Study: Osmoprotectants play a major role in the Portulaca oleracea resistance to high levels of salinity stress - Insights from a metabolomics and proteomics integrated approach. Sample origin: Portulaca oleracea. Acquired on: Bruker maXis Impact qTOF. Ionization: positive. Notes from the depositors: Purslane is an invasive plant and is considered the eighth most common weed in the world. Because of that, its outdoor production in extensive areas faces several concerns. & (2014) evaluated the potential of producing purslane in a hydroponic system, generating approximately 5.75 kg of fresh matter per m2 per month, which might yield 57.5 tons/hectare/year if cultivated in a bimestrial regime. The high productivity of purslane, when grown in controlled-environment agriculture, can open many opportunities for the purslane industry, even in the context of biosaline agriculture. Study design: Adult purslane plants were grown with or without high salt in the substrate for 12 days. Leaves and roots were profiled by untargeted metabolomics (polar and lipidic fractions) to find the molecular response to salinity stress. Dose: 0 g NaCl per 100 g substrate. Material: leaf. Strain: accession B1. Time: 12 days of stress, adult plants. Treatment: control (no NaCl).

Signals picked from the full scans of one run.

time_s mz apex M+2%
148 820.593 1.4e3 -
148 797.817 1.2e3 -
148 433.332 1.2e3 -
148 765.547 1.0e3 -
148 698.486 8.5e2 -
148 816.932 8.2e2 -
149 719.462 1.2e3 -
149 964.422 1.1e3 -
149 843.515 9.6e2 -
149 599.504 9.3e2 -
149 1032.411 8.8e2 -
149 798.236 1.5e3 -
149 896.437 1.5e3 -
149 881.477 1.4e3 -
149 307.300 1.3e3 -
149 744.555 1.2e3 -
149 796.518 1.1e3 -
149 802.527 1.1e3 -
149 299.260 1.0e3 -
149 757.527 9.7e2 -
149 1017.450 8.6e2 -
149 833.590 8.5e2 -
149 751.537 8.3e2 -
149 758.541 8.3e2 -
150 793.275 1.8e3 -
150 337.273 1.5e3 -
150 806.579 1.4e3 -
150 939.448 1.3e3 -
150 793.223 1.2e3 -
150 798.941 1.1e3 -
150 1343.913 8.7e2 -
150 289.290 1.4e3 -
150 333.244 1.1e3 -
150 828.447 1.0e3 -
150 949.463 9.4e2 -
150 928.480 9.0e2 -
151 463.379 1.6e3 -
151 1001.480 1.4e3 -
151 728.522 1.3e3 -
151 797.927 1.1e3 -
151 427.358 1.1e3 -
151 297.279 8.7e2 -
151 839.103 1.1e3 -
151 940.451 8.6e2 -
152 482.406 1.0e3 -
152 551.495 9.7e2 -
153 765.466 1.4e3 -
153 359.317 1.3e3 -
153 716.567 1.6e3 -
153 416.361 1.1e3 -
153 438.380 8.7e2 -
153 809.578 8.7e2 -
154 1005.574 1.1e3 -
154 1073.559 8.7e2 -
154 524.864 8.4e2 -
154 293.285 9.0e2 -
154 681.495 9.0e2 -
155 748.522 9.5e2 -
155 755.543 8.8e2 -
155 720.191 8.5e2 -
156 575.504 1.4e3 -
156 438.376 1.3e3 -
156 315.157 1.0e3 -
157 747.517 1.6e3 -
157 754.537 1.6e3 -
157 980.583 8.0e2 -
157 769.500 1.3e3 -
157 345.135 1.1e3 -
157 553.432 9.3e2 -
157 313.275 9.0e2 -
157 925.663 8.1e2 -
158 310.914 1.4e3 -
158 388.255 1.3e3 -
158 740.519 8.1e2 -
158 855.622 8.0e2 -
159 476.365 1.3e3 -
159 591.419 1.3e3 -
159 471.795 1.2e3 -
159 431.353 1.1e3 -
159 587.359 8.8e2 -
160 587.419 1.6e3 -
160 322.916 9.6e2 -
160 424.898 9.5e2 -
160 607.392 1.7e3 -
160 760.490 1.4e3 -
160 979.578 1.4e3 -
160 345.142 1.1e3 -
161 353.267 1.2e3 -
161 751.539 8.9e2 -
161 623.032 9.3e2 -
162 773.520 1.4e3 -
162 592.458 1.4e3 -
162 854.576 1.2e3 -
162 692.513 8.7e2 -
162 743.541 8.6e2 -
162 837.550 1.0e3 -
162 673.481 9.2e2 -
162 291.268 8.9e2 -
162 725.521 8.6e2 -
162 784.569 8.4e2 -
162 868.124 7.8e2 -
163 804.545 1.1e3 -
163 778.231 9.2e2 -
163 782.473 8.9e2 -
163 691.511 1.7e3 -
163 486.306 1.3e3 -
163 695.463 1.3e3 -
164 457.261 1.8e3 -
164 789.492 9.4e2 -
164 340.358 8.6e2 -
164 1215.749 1.1e3 76
165 870.524 1.6e3 -
165 767.482 1.4e3 -
165 938.511 1.4e3 -
165 955.186 7.8e2 -
166 522.599 1.6e3 -
166 331.924 1.1e3 -
166 742.542 1.8e3 -
166 393.297 1.0e3 -
166 867.620 9.6e2 -
166 433.332 9.2e2 -
167 509.850 1.5e3 -
167 468.390 1.0e3 -
167 919.484 9.7e2 -
167 810.080 8.8e2 -
167 781.059 8.0e2 -
168 867.521 1.6e3 -
168 371.228 1.1e3 -
168 322.916 9.0e2 -
168 897.143 1.1e3 -
168 424.897 8.9e2 -
169 721.477 8.8e2 -
169 700.506 8.4e2 -
169 468.339 1.3e3 -
170 337.275 1.1e3 -
170 868.524 1.1e3 -
170 935.508 1.0e3 -
170 951.603 1.4e3 -
170 730.540 1.2e3 -
171 771.515 1.2e3 -
171 482.405 1.1e3 -
171 942.529 9.9e2 -
171 501.335 9.6e2 -
171 324.153 9.6e2 -
171 597.486 8.1e2 -
172 473.831 8.0e2 -
172 485.359 1.5e3 -
172 602.439 1.4e3 -
172 371.102 8.5e2 -
172 308.194 8.1e2 -
172 816.928 8.0e2 -
173 768.561 1.1e3 -
173 954.686 7.9e2 -
173 360.322 7.8e2 -
173 941.531 1.0e3 -
174 937.653 7.9e2 -
174 495.833 1.1e3 -
174 1171.919 9.6e2 -
174 719.380 8.9e2 -
175 989.708 1.6e3 -
175 1191.844 1.3e3 59
175 718.534 1.0e3 -
175 735.404 1.5e3 -
175 640.456 1.1e3 -
176 550.630 8.2e2 -
176 1146.830 8.1e2 -
176 867.622 8.8e2 -
177 531.410 9.7e2 -
177 424.364 8.3e2 -
177 751.537 7.9e2 -
178 424.897 8.0e2 -
178 359.318 7.8e2 -
179 821.603 1.0e3 -
179 481.346 8.6e2 -
180 1015.759 1.4e3 -
180 809.578 1.0e3 -
180 448.388 1.2e3 -
180 859.642 9.4e2 -
180 896.643 9.0e2 -
180 297.878 8.6e2 -
181 758.473 1.4e3 -
181 431.240 9.6e2 -
181 868.123 9.4e2 -
181 393.371 1.1e3 -
182 486.308 1.3e3 -
182 297.243 1.1e3 -
182 450.379 1.0e3 -
182 736.491 1.7e3 -
182 388.255 1.1e3 -
182 984.208 8.0e2 -
183 438.380 8.7e2 -
183 797.916 8.2e2 -
183 402.351 9.9e2 -
183 359.317 9.6e2 -
184 569.432 8.4e2 -
184 794.512 1.8e3 -
184 501.335 1.7e3 -
184 847.529 1.2e3 -
184 297.879 1.1e3 -
184 816.652 1.1e3 -
184 325.202 8.9e2 -
184 781.058 8.2e2 -
185 484.333 1.3e3 -
185 762.506 1.4e3 -
185 468.356 9.1e2 -
185 720.191 7.8e2 -
186 766.559 1.2e3 -
186 837.583 1.1e3 -
186 324.154 9.6e2 -
186 795.513 9.4e2 -
186 784.487 9.0e2 -
186 954.684 9.0e2 -
186 577.520 1.1e3 -
186 838.599 1.1e3 -
186 739.541 8.0e2 -
187 507.325 1.3e3 -
187 315.157 1.1e3 -
187 749.536 1.1e3 -
187 295.300 9.5e2 -
187 578.524 8.6e2 -
187 617.419 1.7e3 -
187 378.899 8.9e2 -
188 681.495 9.7e2 -
188 719.856 7.8e2 -
189 941.531 1.5e3 -
189 602.447 1.2e3 -
189 466.355 1.1e3 -
189 693.525 1.0e3 -
189 424.897 9.0e2 -
189 873.543 8.8e2 -
189 623.032 8.0e2 -
189 968.629 1.6e3 -
189 963.675 1.1e3 -
189 438.379 8.8e2 -
190 821.589 1.5e3 -
190 492.355 8.7e2 -
190 491.351 1.6e3 -
190 526.434 9.1e2 -
190 839.101 8.6e2 -
191 591.498 1.1e3 -
191 410.388 1.0e3 -
191 817.263 8.2e2 -
191 805.609 1.7e3 -
191 872.541 1.7e3 -
191 745.559 1.4e3 -
191 800.657 1.3e3 -
191 550.630 8.8e2 -
191 299.259 8.2e2 -
192 469.364 1.8e3 -
192 744.554 1.4e3 -
192 1033.604 9.8e2 -
192 822.591 9.5e2 -
192 747.608 1.6e3 -
192 758.887 1.0e3 -
192 391.345 7.9e2 -
193 821.531 1.1e3 -
193 324.153 1.0e3 -
193 697.479 8.0e2 -
193 466.396 1.7e3 -
194 826.583 1.1e3 -
194 377.328 8.2e2 -
194 313.274 7.9e2 -
195 719.540 9.4e2 -
196 444.415 1.5e3 -
196 759.221 1.3e3 -
196 867.622 1.2e3 -
196 353.267 1.0e3 -
197 297.880 1.1e3 -
197 436.279 1.0e3 -
197 490.860 8.6e2 -
197 869.538 7.8e2 -
197 917.610 1.7e3 -
197 681.496 1.0e3 -
197 954.683 9.1e2 -
197 700.510 8.0e2 -
197 453.786 7.8e2 -
198 438.380 1.0e3 -
198 896.645 8.6e2 -
198 719.857 8.3e2 -
198 855.622 8.0e2 -
198 505.855 1.2e3 -
198 836.277 1.1e3 -
198 931.578 1.0e3 -
198 868.124 8.4e2 -
199 816.928 1.0e3 -
199 1013.228 8.4e2 -
200 406.377 8.0e2 -
200 778.234 7.8e2 -
200 733.557 1.1e3 -
200 331.923 9.8e2 -
200 353.266 8.7e2 -
201 720.191 1.1e3 -
201 473.830 8.9e2 -
201 359.317 8.4e2 -
202 777.899 8.6e2 -
202 432.281 9.7e2 -
203 938.670 1.3e3 -
204 738.580 8.6e2 -
204 579.535 8.0e2 -
204 874.970 7.8e2 -
204 751.542 1.3e3 -
204 700.511 9.3e2 -
204 725.566 7.8e2 -
205 424.898 1.1e3 -
205 957.593 1.7e3 -
205 407.387 8.6e2 -
206 550.630 1.3e3 -
206 481.366 1.2e3 -
206 353.268 1.1e3 -
207 431.353 1.3e3 -
208 469.364 1.6e3 -
208 468.390 1.1e3 -
208 471.798 1.1e3 -
208 291.269 9.9e2 -
209 760.488 1.6e3 -
209 439.353 1.3e3 -
209 759.221 1.1e3 -
209 816.929 8.8e2 -
209 465.393 1.6e3 -
210 443.410 1.1e3 -
210 828.476 8.1e2 -
210 896.642 7.8e2 -
210 421.383 1.0e3 -
210 983.706 8.3e2 -
210 335.258 7.9e2 -
211 315.157 1.4e3 -
211 439.393 1.4e3 -
211 720.193 1.0e3 -
211 430.913 1.0e3 -
211 406.331 8.0e2 -
211 796.527 1.7e3 -
211 917.532 1.4e3 -
211 758.885 1.2e3 -
211 479.388 1.1e3 -
212 495.834 1.3e3 -
212 486.307 1.0e3 -
212 926.165 8.6e2 -
212 613.482 1.0e3 -
212 359.316 9.4e2 -
213 764.522 1.1e3 -
213 797.529 1.1e3 -
213 504.489 8.5e2 -
214 424.896 1.0e3 -
214 681.495 8.8e2 -
214 371.229 9.9e2 -
214 377.327 8.8e2 -
214 510.851 8.5e2 -
215 306.894 9.7e2 -
215 549.408 9.0e2 -
216 825.623 9.0e2 -
216 433.331 8.6e2 -
217 984.613 8.8e2 -
217 954.687 1.2e3 -
217 505.855 1.1e3 -
217 700.843 1.0e3 -
217 340.261 8.4e2 -
217 661.816 8.2e2 -
218 802.643 8.9e2 -
218 359.316 8.0e2 -
218 808.575 1.1e3 -
218 824.622 1.1e3 -
218 367.114 8.5e2 -
219 719.857 9.4e2 -
219 308.194 8.2e2 -
219 485.360 9.3e2 -
220 943.549 1.3e3 -
220 835.942 9.2e2 -
220 970.644 8.9e2 -
220 345.142 8.7e2 -
220 822.543 1.6e3 -
220 482.406 1.2e3 -
221 983.609 1.2e3 -
221 297.243 9.8e2 -
221 739.540 9.3e2 -
221 725.565 9.7e2 -
221 431.243 9.2e2 -
221 397.272 8.9e2 -
222 486.308 9.1e2 -
222 623.455 7.9e2 -
222 823.546 9.2e2 -
222 800.657 8.7e2 -
223 435.380 1.3e3 -
223 395.390 1.2e3 -
223 300.897 1.1e3 -
223 479.408 1.0e3 -
224 681.495 1.0e3 -
224 855.623 8.7e2 -
224 700.510 8.5e2 -
224 313.274 8.0e2 -
225 491.839 1.5e3 -
225 746.571 1.4e3 -
225 604.837 1.1e3 -
225 495.834 1.0e3 -
225 974.503 1.3e3 -
226 299.259 7.8e2 -
227 932.510 1.8e3 -
227 758.887 1.1e3 -
227 492.839 9.2e2 -
227 925.666 9.0e2 -
228 800.618 1.3e3 -
